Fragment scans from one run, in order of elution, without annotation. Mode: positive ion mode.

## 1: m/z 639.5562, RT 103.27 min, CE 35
  (622.897 8%)
  (622.292 11%)
  (621.358 70%)
  (612.726 6%)
  (608.400 9%)
  (603.895 5%)
  (596.847 8%)
  (593.288 7%)
  (592.336 7%)
  (590.389 5%)
  (587.309 8%)
  (586.628 9%)
  (581.202 8%)
  (579.761 6%)
  (569.767 16%)
  (568.483 14%)
  (567.204 24%)
  (557.767 4%)
  (550.451 5%)
  (537.240 9%)
  (496.694 5%)
  (466.145 10%)
  (425.251 11%)
  (407.115 29%)
  (389.234 100%)
  (387.170 14%)
  (371.182 15%)
  (369.330 40%)
  (347.257 12%)
  (329.293 6%)
  (319.101 7%)
  (299.078 6%)
  (295.959 8%)
  (261.324 4%)
  (186.974 7%)
  (183.142 10%)

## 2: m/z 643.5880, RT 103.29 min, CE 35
  (625.861 58%)
  (612.284 30%)
  (607.675 12%)
  (587.464 27%)
  (572.869 45%)
  (569.530 18%)
  (567.404 22%)
  (561.538 43%)
  (557.098 43%)
  (508.401 50%)
  (505.912 35%)
  (467.261 46%)
  (451.684 10%)
  (445.999 26%)
  (403.072 100%)
  (391.278 37%)
  (389.803 27%)
  (382.396 10%)
  (371.027 36%)
  (339.100 20%)
  (273.762 23%)
  (201.172 23%)

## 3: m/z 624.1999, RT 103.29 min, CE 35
  (607.475 45%)
  (606.309 51%)
  (596.553 5%)
  (594.425 27%)
  (593.659 14%)
  (591.920 9%)
  (589.398 4%)
  (588.338 5%)
  (579.387 7%)
  (575.361 13%)
  (571.066 3%)
  (567.558 11%)
  (557.380 12%)
  (531.575 7%)
  (515.480 21%)
  (495.361 3%)
  (491.540 15%)
  (460.243 8%)
  (457.283 5%)
  (428.061 12%)
  (414.036 3%)
  (391.344 21%)
  (386.702 5%)
  (378.941 17%)
  (373.252 100%)
  (372.304 13%)
  (355.017 70%)
  (339.278 6%)
  (327.184 7%)
  (313.352 3%)
  (311.341 3%)
  (266.775 12%)
  (250.235 17%)
  (220.968 7%)
  (218.915 3%)
  (209.157 6%)

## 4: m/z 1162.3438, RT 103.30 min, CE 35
  (1145.136 21%)
  (1133.805 100%)
  (1101.321 36%)
  (1073.935 40%)
  (1067.332 15%)
  (1023.302 15%)
  (974.806 45%)
  (850.032 72%)
  (842.879 50%)
  (834.297 28%)
  (700.376 15%)
  (661.279 84%)
  (612.545 34%)
  (518.979 26%)
  (449.355 22%)
  (430.795 17%)
  (428.909 51%)
  (413.742 24%)
  (343.159 40%)

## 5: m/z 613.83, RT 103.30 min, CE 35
  (596.424 34%)
  (595.674 22%)
  (582.315 6%)
  (579.813 9%)
  (577.264 3%)
  (569.053 12%)
  (561.341 3%)
  (552.671 3%)
  (539.345 4%)
  (527.047 5%)
  (490.928 4%)
  (420.362 7%)
  (416.224 5%)
  (399.156 5%)
  (394.474 5%)
  (375.167 10%)
  (374.098 7%)
  (373.058 8%)
  (362.993 4%)
  (359.117 11%)
  (358.186 79%)
  (357.070 100%)
  (356.097 57%)
  (355.036 25%)
  (309.065 5%)
  (288.229 4%)
  (284.105 6%)
  (283.221 10%)
  (282.176 3%)
  (269.081 22%)
  (267.974 5%)
  (267.145 10%)
  (265.139 6%)
  (251.057 4%)
  (222.813 3%)
  (221.246 4%)

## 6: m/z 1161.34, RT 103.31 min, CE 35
  (1021.026 100%)
  (999.496 71%)
  (873.029 39%)
  (783.188 21%)
  (643.656 37%)
  (445.191 43%)
  (356.296 23%)

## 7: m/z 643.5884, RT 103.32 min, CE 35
  (627.915 12%)
  (626.857 11%)
  (624.803 100%)
  (612.497 58%)
  (607.237 16%)
  (594.648 67%)
  (584.628 32%)
  (576.311 22%)
  (572.816 10%)
  (556.674 18%)
  (555.725 25%)
  (549.729 16%)
  (529.472 18%)
  (512.475 34%)
  (510.778 11%)
  (508.457 17%)
  (507.712 65%)
  (480.966 20%)
  (456.177 16%)
  (449.653 26%)
  (431.167 7%)
  (429.284 15%)
  (422.945 10%)
  (386.020 11%)
  (370.793 9%)
  (363.174 51%)
  (323.929 5%)
  (313.294 8%)
  (275.141 19%)
  (226.110 14%)
  (205.889 7%)

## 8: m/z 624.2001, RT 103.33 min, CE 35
  (606.454 50%)
  (580.703 45%)
  (537.534 57%)
  (373.322 100%)
  (355.099 64%)
  (320.282 25%)
  (284.152 86%)
  (206.759 68%)

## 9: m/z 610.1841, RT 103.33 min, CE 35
  (595.322 37%)
  (594.167 21%)
  (593.517 24%)
  (579.199 14%)
  (577.220 4%)
  (551.249 9%)
  (545.604 3%)
  (490.869 16%)
  (461.265 12%)
  (447.035 12%)
  (382.951 5%)
  (373.296 25%)
  (372.307 5%)
  (357.103 100%)
  (356.184 41%)
  (355.160 90%)
  (342.168 16%)
  (282.229 16%)
  (281.122 43%)
  (269.096 7%)
  (268.064 8%)
  (267.062 19%)
  (220.866 5%)

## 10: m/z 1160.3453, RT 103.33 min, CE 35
  (1129.259 90%)
  (1111.696 100%)
  (1077.676 31%)
  (1057.926 59%)
  (1050.498 48%)
  (993.856 17%)
  (969.937 27%)
  (945.036 20%)
  (922.822 17%)
  (871.231 54%)
  (854.359 20%)
  (759.495 23%)
  (753.996 57%)
  (445.842 56%)
  (411.413 66%)
  (381.334 31%)
  (341.257 32%)
  (317.063 38%)

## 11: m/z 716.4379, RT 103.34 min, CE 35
  (699.246 100%)
  (697.649 5%)
  (688.541 5%)
  (681.823 4%)
  (680.733 7%)
  (667.664 4%)
  (666.998 5%)
  (655.470 4%)
  (649.410 6%)
  (635.271 5%)
  (611.969 9%)
  (611.131 12%)
  (595.294 25%)
  (593.137 5%)
  (577.135 7%)
  (567.350 14%)
  (565.044 13%)
  (552.505 3%)
  (532.390 3%)
  (479.106 3%)
  (463.046 3%)
  (445.271 4%)
  (441.428 3%)
  (433.328 3%)
  (424.760 3%)
  (417.198 5%)
  (410.253 3%)
  (398.922 3%)
  (375.204 3%)
  (373.095 3%)
  (341.102 3%)
  (335.192 5%)
  (278.959 3%)
  (253.211 3%)
  (225.242 3%)
  (221.083 3%)

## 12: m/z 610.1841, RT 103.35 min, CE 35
  (591.429 5%)
  (577.195 3%)
  (531.497 3%)
  (489.046 3%)
  (371.000 8%)
  (355.159 100%)
  (352.190 2%)
  (285.253 2%)
  (281.198 6%)
  (267.077 13%)
  (251.107 3%)
  (221.159 4%)

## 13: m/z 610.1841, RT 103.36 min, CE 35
  (595.284 23%)
  (594.672 12%)
  (593.670 6%)
  (580.091 5%)
  (579.041 8%)
  (578.212 4%)
  (567.358 3%)
  (562.622 3%)
  (561.588 2%)
  (541.687 3%)
  (523.340 3%)
  (491.288 4%)
  (489.109 4%)
  (463.270 4%)
  (419.219 4%)
  (373.178 4%)
  (372.147 2%)
  (357.064 100%)
  (356.043 86%)
  (355.054 79%)
  (339.693 3%)
  (303.154 3%)
  (287.202 2%)
  (283.079 7%)
  (282.216 9%)
  (281.246 11%)
  (269.202 10%)
  (268.034 8%)
  (267.103 16%)
  (222.119 2%)
  (221.121 3%)

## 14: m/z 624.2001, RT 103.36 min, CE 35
  (607.551 39%)
  (606.518 14%)
  (596.469 2%)
  (593.582 7%)
  (581.510 6%)
  (579.813 15%)
  (576.075 4%)
  (575.326 12%)
  (558.234 12%)
  (557.533 3%)
  (552.493 2%)
  (551.290 3%)
  (544.776 4%)
  (508.618 6%)
  (498.372 3%)
  (405.936 3%)
  (403.259 3%)
  (393.436 4%)
  (391.226 22%)
  (389.371 3%)
  (387.401 3%)
  (373.300 100%)
  (371.408 9%)
  (369.245 6%)
  (356.218 9%)
  (355.129 14%)
  (342.865 2%)
  (294.050 4%)
  (281.061 5%)
  (277.124 7%)
  (228.206 3%)

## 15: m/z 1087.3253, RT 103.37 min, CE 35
  (1070.763 26%)
  (1059.430 24%)
  (1056.177 51%)
  (1055.512 61%)
  (1043.951 26%)
  (1039.522 39%)
  (1036.947 54%)
  (1024.723 100%)
  (1019.833 59%)
  (992.181 26%)
  (968.669 27%)
  (894.705 36%)
  (792.378 88%)
  (747.486 44%)
  (518.419 25%)
  (503.707 74%)
  (445.127 42%)
  (428.965 55%)
  (327.094 57%)

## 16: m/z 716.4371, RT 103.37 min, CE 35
  (699.258 100%)
  (697.891 3%)
  (685.271 3%)
  (684.333 2%)
  (657.785 8%)
  (655.078 15%)
  (651.484 4%)
  (595.047 16%)
  (593.402 10%)
  (586.464 2%)
  (565.143 4%)
  (515.983 4%)
  (504.851 5%)
  (503.521 6%)
  (375.209 4%)
  (373.019 6%)
  (341.289 3%)
  (311.215 5%)
  (251.215 8%)

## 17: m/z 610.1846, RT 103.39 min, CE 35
  (592.670 4%)
  (591.479 4%)
  (579.494 5%)
  (564.188 9%)
  (494.382 3%)
  (415.209 5%)
  (371.142 8%)
  (355.055 100%)
  (339.370 4%)
  (267.047 28%)

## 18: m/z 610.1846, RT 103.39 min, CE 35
  (595.217 50%)
  (593.441 29%)
  (584.251 12%)
  (581.340 6%)
  (577.854 5%)
  (569.059 5%)
  (558.728 3%)
  (528.446 5%)
  (522.014 3%)
  (508.569 6%)
  (507.175 3%)
  (442.896 3%)
  (419.147 8%)
  (417.123 9%)
  (373.143 5%)
  (372.248 6%)
  (370.962 6%)
  (357.002 100%)
  (356.120 71%)
  (355.079 81%)
  (342.893 4%)
  (298.918 5%)
  (290.863 3%)
  (284.981 3%)
  (283.042 3%)
  (282.249 4%)
  (281.100 15%)
  (269.143 27%)
  (268.156 3%)
  (267.194 35%)
  (265.042 7%)
  (248.921 4%)
  (224.742 8%)
  (223.156 12%)
  (222.160 10%)
  (220.994 11%)

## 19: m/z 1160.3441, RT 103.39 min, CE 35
  (1144.098 32%)
  (994.651 25%)
  (956.924 25%)
  (687.621 100%)
  (430.131 67%)

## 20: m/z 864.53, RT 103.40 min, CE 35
  (847.503 100%)
  (846.831 59%)
  (836.475 5%)
  (819.711 20%)
  (814.508 12%)
  (806.389 2%)
  (801.667 5%)
  (779.703 6%)
  (778.598 5%)
  (743.298 40%)
  (718.321 17%)
  (699.549 9%)
  (697.391 8%)
  (655.101 14%)
  (639.234 42%)
  (629.813 4%)
  (614.568 3%)
  (569.078 10%)
  (539.100 5%)
  (531.295 4%)
  (523.257 2%)
  (521.238 9%)
  (505.204 5%)
  (503.428 9%)
  (501.229 7%)
  (477.200 7%)
  (459.470 3%)
  (444.896 16%)
  (429.127 3%)
  (401.077 2%)
  (373.100 6%)
  (357.943 6%)
  (355.152 14%)
  (353.321 5%)
  (329.281 30%)
  (265.097 3%)

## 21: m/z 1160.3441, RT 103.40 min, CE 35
  (1100.781 38%)
  (1093.060 100%)
  (960.102 24%)
  (844.536 11%)
  (785.543 46%)
  (444.958 51%)

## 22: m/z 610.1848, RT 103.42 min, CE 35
  (592.629 3%)
  (591.421 8%)
  (576.977 3%)
  (561.582 3%)
  (414.859 2%)
  (371.106 4%)
  (355.075 100%)
  (298.874 2%)
  (281.164 14%)
  (267.089 17%)
  (221.074 5%)

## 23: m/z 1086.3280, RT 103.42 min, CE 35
  (929.381 100%)
  (925.410 27%)
  (917.200 39%)
  (625.220 23%)
  (587.357 35%)
  (358.393 65%)
  (355.150 67%)

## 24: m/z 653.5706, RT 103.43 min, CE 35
  (637.505 45%)
  (636.878 100%)
  (623.329 38%)
  (619.160 32%)
  (610.418 12%)
  (605.247 58%)
  (596.975 36%)
  (596.311 24%)
  (587.710 40%)
  (584.357 8%)
  (577.547 12%)
  (570.213 15%)
  (565.241 13%)
  (559.387 38%)
  (555.702 15%)
  (507.424 18%)
  (495.545 29%)
  (482.669 9%)
  (478.418 11%)
  (443.392 64%)
  (426.009 9%)
  (406.900 29%)
  (401.275 39%)
  (390.385 16%)
  (389.419 7%)
  (383.431 20%)
  (358.182 8%)
  (295.052 12%)
  (233.273 30%)
  (230.236 16%)
  (216.902 13%)
  (214.907 23%)

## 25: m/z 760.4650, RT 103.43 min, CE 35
  (743.278 100%)
  (711.216 2%)
  (710.555 4%)
  (699.712 3%)
  (656.366 9%)
  (639.457 14%)
  (611.318 5%)
  (609.797 4%)
  (547.545 3%)
  (451.048 3%)
  (373.375 4%)
  (356.920 3%)
  (353.165 4%)
  (312.937 3%)
  (309.156 4%)

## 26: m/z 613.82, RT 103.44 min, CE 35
  (596.481 17%)
  (595.645 96%)
  (585.669 12%)
  (583.569 6%)
  (582.624 7%)
  (579.566 18%)
  (577.434 9%)
  (563.542 9%)
  (522.907 6%)
  (504.572 6%)
  (490.221 15%)
  (479.155 7%)
  (478.506 20%)
  (464.277 12%)
  (460.823 24%)
  (447.343 10%)
  (432.484 13%)
  (419.440 16%)
  (414.315 14%)
  (403.943 11%)
  (389.215 5%)
  (374.896 16%)
  (359.892 9%)
  (358.157 100%)
  (357.198 74%)
  (355.963 36%)
  (325.315 12%)
  (306.720 7%)
  (294.106 10%)
  (287.950 15%)
  (283.937 16%)
  (282.738 21%)
  (281.051 10%)
  (250.976 9%)
  (222.914 18%)
  (156.891 5%)

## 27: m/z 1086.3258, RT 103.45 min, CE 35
  (1036.705 51%)
  (922.772 62%)
  (868.705 32%)
  (795.762 100%)
  (782.027 45%)
  (767.918 33%)
  (729.616 17%)
  (709.532 22%)
  (542.278 46%)
  (525.431 6%)
  (502.857 11%)
  (487.131 34%)
  (460.416 18%)
  (415.077 16%)
  (355.007 16%)
  (340.814 16%)

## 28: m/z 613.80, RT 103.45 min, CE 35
  (596.319 79%)
  (595.524 25%)
  (583.755 10%)
  (583.102 18%)
  (579.689 41%)
  (567.330 13%)
  (564.649 11%)
  (509.898 4%)
  (479.144 13%)
  (467.258 12%)
  (464.402 10%)
  (457.225 3%)
  (448.309 10%)
  (404.225 26%)
  (390.421 8%)
  (375.062 29%)
  (372.050 18%)
  (359.001 21%)
  (358.226 54%)
  (357.087 100%)
  (356.135 21%)
  (348.059 32%)
  (290.890 5%)
  (282.068 8%)
  (269.176 4%)
  (268.088 8%)
  (237.093 4%)

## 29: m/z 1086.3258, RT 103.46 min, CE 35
  (1069.809 16%)
  (1068.971 34%)
  (1037.904 100%)
  (1026.649 53%)
  (1019.428 26%)
  (1013.807 37%)
  (1012.948 29%)
  (965.762 14%)
  (952.872 63%)
  (949.637 23%)
  (899.054 23%)
  (864.410 15%)
  (860.628 12%)
  (853.942 15%)
  (825.373 54%)
  (676.361 43%)
  (593.163 15%)
  (522.854 18%)
  (445.232 50%)
  (428.832 34%)
  (371.921 17%)
  (355.067 27%)
  (347.775 17%)
  (342.285 11%)
  (340.876 46%)

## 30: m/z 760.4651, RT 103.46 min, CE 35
  (743.389 100%)
  (741.560 10%)
  (711.594 3%)
  (710.781 7%)
  (704.272 4%)
  (682.087 2%)
  (663.474 3%)
  (659.433 5%)
  (655.450 5%)
  (639.299 17%)
  (595.268 4%)
  (559.205 4%)
  (508.188 7%)
  (443.011 5%)
  (433.454 3%)
  (417.194 19%)
  (383.315 6%)
  (373.263 17%)
  (352.777 5%)
  (329.104 2%)
  (313.217 13%)
  (308.990 3%)
  (225.106 6%)

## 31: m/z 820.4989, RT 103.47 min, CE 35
  (803.104 100%)
  (784.122 3%)
  (771.649 12%)
  (746.192 5%)
  (699.645 15%)
  (699.016 9%)
  (654.896 6%)
  (608.342 16%)
  (577.355 32%)
  (530.809 10%)
  (479.215 12%)
  (477.284 6%)
  (468.433 5%)
  (460.979 7%)
  (425.387 9%)
  (377.256 5%)
  (342.300 5%)

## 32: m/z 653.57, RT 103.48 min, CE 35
  (636.790 16%)
  (635.621 100%)
  (624.363 5%)
  (622.072 5%)
  (611.513 18%)
  (590.120 13%)
  (583.453 19%)
  (549.572 7%)
  (533.481 8%)
  (516.581 6%)
  (499.243 23%)
  (492.470 10%)
  (491.231 15%)
  (431.317 9%)
  (430.448 11%)
  (406.747 15%)
  (400.977 5%)
  (383.401 39%)
  (378.063 7%)
  (371.286 13%)
  (349.670 20%)
  (319.108 17%)
  (313.230 7%)
  (309.057 9%)
  (274.191 16%)
  (269.076 13%)
  (229.137 13%)
  (205.036 34%)
  (201.191 36%)

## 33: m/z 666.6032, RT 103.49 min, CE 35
  (649.179 20%)
  (623.936 51%)
  (623.206 18%)
  (570.296 100%)
  (532.643 24%)
  (173.046 23%)

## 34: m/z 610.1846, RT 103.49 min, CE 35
  (593.620 2%)
  (592.551 4%)
  (581.983 3%)
  (580.354 6%)
  (564.494 2%)
  (561.129 4%)
  (552.580 4%)
  (531.873 3%)
  (525.278 2%)
  (498.598 5%)
  (489.746 3%)
  (480.429 2%)
  (416.021 3%)
  (415.111 3%)
  (372.959 3%)
  (372.132 5%)
  (371.394 11%)
  (356.151 50%)
  (355.081 100%)
  (282.203 3%)
  (281.082 7%)
  (268.039 9%)
  (267.005 19%)
  (222.272 4%)
  (221.108 5%)

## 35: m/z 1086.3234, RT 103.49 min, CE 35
  (1068.507 38%)
  (1067.835 56%)
  (1036.564 51%)
  (1027.634 36%)
  (1020.271 60%)
  (965.754 58%)
  (954.428 65%)
  (951.635 39%)
  (710.819 14%)
  (606.141 44%)
  (429.180 20%)
  (355.145 37%)
  (341.162 17%)
  (333.253 100%)

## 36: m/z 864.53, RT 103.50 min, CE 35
  (847.398 100%)
  (846.551 53%)
  (833.661 4%)
  (832.072 17%)
  (814.376 28%)
  (801.631 5%)
  (792.099 3%)
  (785.823 4%)
  (771.377 4%)
  (764.531 6%)
  (760.323 5%)
  (759.535 4%)
  (744.701 9%)
  (743.373 89%)
  (742.697 9%)
  (741.815 6%)
  (653.180 8%)
  (639.606 14%)
  (620.214 4%)
  (611.526 5%)
  (595.344 12%)
  (551.159 13%)
  (505.584 4%)
  (502.793 12%)
  (477.399 27%)
  (444.953 9%)
  (429.114 4%)
  (419.516 8%)
  (387.460 3%)
  (375.294 6%)
  (370.932 17%)
  (367.411 11%)
  (355.031 31%)
  (340.835 4%)
  (281.090 9%)
  (267.170 6%)

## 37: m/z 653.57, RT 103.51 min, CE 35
  (636.613 21%)
  (635.650 79%)
  (622.398 12%)
  (619.424 79%)
  (617.081 100%)
  (611.404 28%)
  (590.582 9%)
  (583.591 11%)
  (546.766 17%)
  (541.586 18%)
  (501.526 17%)
  (493.238 26%)
  (477.255 14%)
  (451.260 6%)
  (448.421 25%)
  (447.406 36%)
  (442.944 17%)
  (401.441 58%)
  (389.026 14%)
  (383.290 88%)
  (371.312 24%)
  (369.334 9%)
  (355.408 11%)
  (353.164 19%)
  (350.714 34%)
  (345.332 17%)
  (325.067 14%)
  (290.945 15%)
  (247.278 15%)
  (239.216 25%)
  (219.146 52%)
  (217.231 17%)
  (209.142 12%)
  (204.924 42%)

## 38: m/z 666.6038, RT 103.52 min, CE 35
  (639.508 66%)
  (621.358 57%)
  (618.723 20%)
  (611.273 100%)
  (607.585 16%)
  (599.783 23%)
  (597.229 70%)
  (567.697 72%)
  (554.168 73%)
  (536.613 56%)
  (505.279 77%)
  (438.042 67%)
  (413.372 56%)
  (389.231 61%)
  (387.304 18%)
  (371.294 47%)
  (370.430 27%)

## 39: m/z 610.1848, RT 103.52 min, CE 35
  (593.286 21%)
  (579.305 3%)
  (578.046 6%)
  (568.768 3%)
  (565.431 3%)
  (561.100 2%)
  (552.432 5%)
  (543.567 3%)
  (503.359 3%)
  (489.853 4%)
  (487.743 5%)
  (439.395 3%)
  (437.431 2%)
  (415.151 2%)
  (401.030 10%)
  (394.910 2%)
  (370.973 21%)
  (356.104 100%)
  (355.126 88%)
  (343.195 3%)
  (331.243 4%)
  (327.294 2%)
  (283.216 2%)
  (282.106 12%)
  (281.169 13%)
  (269.295 11%)
  (268.102 15%)
  (267.215 19%)
  (241.144 7%)
  (222.069 9%)
  (221.005 8%)

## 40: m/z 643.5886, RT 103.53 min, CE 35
  (627.198 100%)
  (626.541 71%)
  (617.699 20%)
  (613.198 69%)
  (609.630 40%)
  (600.588 18%)
  (595.116 43%)
  (581.430 23%)
  (577.335 13%)
  (566.168 19%)
  (549.142 11%)
  (544.731 9%)
  (539.347 10%)
  (534.457 29%)
  (523.130 35%)
  (521.523 16%)
  (520.410 9%)
  (517.137 18%)
  (509.127 19%)
  (462.282 11%)
  (449.414 11%)
  (416.688 21%)
  (377.169 12%)
  (372.032 13%)
  (369.315 20%)
  (365.657 21%)
  (331.008 14%)
  (298.907 17%)
  (295.674 26%)
  (288.038 11%)
  (259.082 12%)
  (252.812 12%)
  (251.987 33%)
  (248.094 12%)
  (225.287 8%)
  (193.140 18%)

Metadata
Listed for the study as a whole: food metagenome, blank sample
Mass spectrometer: LTQ-FT (Thermo Fisher Scientific)
Run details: food: Honey; organism: food metagenome
Study: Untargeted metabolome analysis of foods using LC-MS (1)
